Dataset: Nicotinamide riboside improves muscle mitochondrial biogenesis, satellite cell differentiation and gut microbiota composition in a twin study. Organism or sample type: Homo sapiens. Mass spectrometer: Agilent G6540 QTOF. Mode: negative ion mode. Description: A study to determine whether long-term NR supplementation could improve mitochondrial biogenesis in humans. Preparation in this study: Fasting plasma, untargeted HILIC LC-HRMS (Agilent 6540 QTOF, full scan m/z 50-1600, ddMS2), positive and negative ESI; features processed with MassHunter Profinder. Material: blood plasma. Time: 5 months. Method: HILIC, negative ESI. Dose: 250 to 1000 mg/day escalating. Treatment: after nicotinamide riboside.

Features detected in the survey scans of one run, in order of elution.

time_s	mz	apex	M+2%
649	497.001	8.4e2	-
649	505.000	8.1e2	-
650	470.996	1.2e3	-
650	458.992	9.4e2	-
650	777.008	8.4e2	-
651	768.997	8.2e2	-
651	473.001	1.2e3	-
651	535.003	9.6e2	-
651	492.993	8.8e2	-
651	484.994	8.5e2	-
652	318.981	1.1e3	-
652	463.000	1.0e3	-
653	640.994	1.0e3	-
653	968.013	8.4e2	-
653	382.995	9.8e2	-
653	373.000	9.7e2	-
653	284.988	8.7e2	-
653	286.986	8.2e2	-
653	651.003	8.0e2	-
654	555.003	1.2e3	-
654	430.995	1.1e3	-
654	356.991	9.4e2	-
654	542.997	9.0e2	-
654	533.005	8.9e2	-
654	444.986	8.7e2	-
654	500.990	8.7e2	-
654	457.001	8.2e2	-
654	530.996	8.2e2	-
654	538.988	9.0e2	-
654	354.985	8.8e2	-
654	511.000	8.5e2	-
655	434.993	1.2e3	-
655	623.002	9.8e2	-
655	505.001	9.6e2	-
655	250.995	8.5e2	-
656	550.998	1.1e3	-
656	793.004	1.0e3	-
656	332.999	1.0e3	-
656	809.003	8.5e2	-
656	745.004	8.2e2	-
656	612.995	7.9e2	-
656	418.992	1.2e3	-
656	534.993	1.1e3	-
656	306.998	1.0e3	-
656	593.004	8.5e2	-
656	442.992	8.5e2	-
656	290.998	8.4e2	-
656	316.993	8.4e2	-
656	815.004	8.2e2	-
657	372.993	1.2e3	-
657	336.992	1.2e3	-
657	631.001	1.1e3	-
657	490.996	1.1e3	-
657	400.993	1.0e3	-
657	378.997	9.7e2	-
657	608.995	9.1e2	-
657	717.009	8.5e2	-
657	702.995	7.9e2	-
658	341.002	1.2e3	-
658	400.998	1.0e3	-
658	322.992	9.9e2	-
658	498.994	9.8e2	-
658	506.992	9.8e2	-
658	274.994	8.7e2	-
658	560.994	8.2e2	-
658	304.995	1.1e3	-
658	621.003	1.0e3	-
658	579.001	9.1e2	-
658	641.004	8.2e2	-
658	252.988	8.1e2	-
659	490.999	1.2e3	-
659	696.994	1.0e3	-
659	745.000	9.3e2	-
659	616.994	8.7e2	-
659	378.991	8.5e2	-
659	606.993	8.1e2	-
659	535.002	1.2e3	-
659	582.992	9.5e2	-
659	642.998	8.9e2	-
659	851.008	8.4e2	-
659	845.008	8.0e2	-
660	645.003	1.0e3	-
660	577.006	9.3e2	-
660	773.009	8.2e2	-
661	514.999	1.1e3	-
661	438.995	1.1e3	-
661	622.995	1.0e3	-
661	755.001	9.9e2	-
661	547.002	9.6e2	-
661	849.012	9.4e2	-
661	625.000	9.2e2	-
661	328.995	8.8e2	-
661	764.999	8.1e2	-
661	470.991	1.2e3	-
661	448.999	1.2e3	-
661	405.002	1.0e3	-
661	891.013	9.0e2	-
661	354.998	8.8e2	-
661	871.015	8.8e2	-
661	238.996	8.5e2	-
661	719.009	8.1e2	-
661	805.010	8.0e2	-
662	274.990	1.1e3	-
662	673.002	1.1e3	-
662	360.997	9.7e2	-
662	410.992	9.6e2	-
662	563.003	9.5e2	-
662	286.994	9.1e2	-
662	561.005	9.0e2	-
662	280.985	9.0e2	-
662	526.992	8.7e2	-
662	176.999	8.0e2	-
662	334.995	1.1e3	-
662	312.993	1.1e3	-
662	748.999	1.1e3	-
662	640.992	1.0e3	-
662	380.997	1.0e3	-
662	799.006	9.7e2	-
662	779.011	8.0e2	-
663	292.989	1.2e3	-
663	602.995	1.0e3	-
663	791.005	9.9e2	-
663	841.008	9.6e2	-
663	298.995	8.5e2	-
663	963.010	8.5e2	-
664	644.995	1.3e3	-
664	394.986	1.2e3	-
664	226.993	1.1e3	-
664	482.997	1.1e3	-
664	531.003	1.1e3	-
664	420.995	1.1e3	-
664	691.001	9.6e2	-
664	741.005	8.5e2	-
664	280.991	8.3e2	-
664	915.012	8.1e2	-
664	627.001	1.2e3	-
664	571.000	1.1e3	-
664	763.001	1.1e3	-
664	839.008	1.0e3	-
664	725.004	9.7e2	-
664	320.995	9.3e2	-
664	766.996	8.9e2	-
664	933.005	8.3e2	-
664	711.007	8.1e2	-
665	801.005	1.2e3	-
665	262.991	1.2e3	-
665	542.996	1.1e3	-
665	719.001	1.1e3	-
665	844.996	9.4e2	-
665	348.992	9.2e2	-
665	272.997	8.7e2	-
665	689.008	8.6e2	-
665	859.001	8.1e2	-
665	316.989	1.3e3	-
665	288.995	1.2e3	-
665	436.995	1.2e3	-
665	434.993	1.1e3	-
665	226.995	1.1e3	-
665	302.992	1.1e3	-
665	698.994	9.6e2	-
665	252.993	8.4e2	-
666	641.002	1.2e3	-
666	769.003	1.2e3	-
666	332.998	1.2e3	-
666	504.997	1.2e3	-
666	518.998	1.1e3	-
666	580.998	1.1e3	-
666	705.000	9.9e2	-
666	805.001	9.4e2	-
666	783.008	9.1e2	-
667	512.999	1.3e3	-
667	416.999	1.2e3	-
667	649.003	1.2e3	-
667	815.002	1.1e3	-
667	474.994	1.1e3	-
667	446.993	1.0e3	-
667	717.002	1.0e3	-
667	684.998	9.9e2	-
667	444.994	9.6e2	-
667	410.997	9.6e2	-
667	671.004	9.4e2	-
667	883.007	8.5e2	-
667	280.985	1.2e3	-
667	588.997	1.2e3	-
667	292.988	1.2e3	-
667	378.997	1.2e3	-
667	291.004	1.1e3	-
667	709.003	1.0e3	-
667	642.995	9.1e2	-
667	909.011	8.4e2	-
667	887.010	8.3e2	-
667	866.996	8.1e2	-
668	320.999	1.3e3	-
668	386.989	1.2e3	-
668	318.988	1.2e3	-
668	392.987	1.2e3	-
668	568.998	1.2e3	-
668	362.990	1.2e3	-
668	342.991	1.2e3	-
668	526.998	1.1e3	-
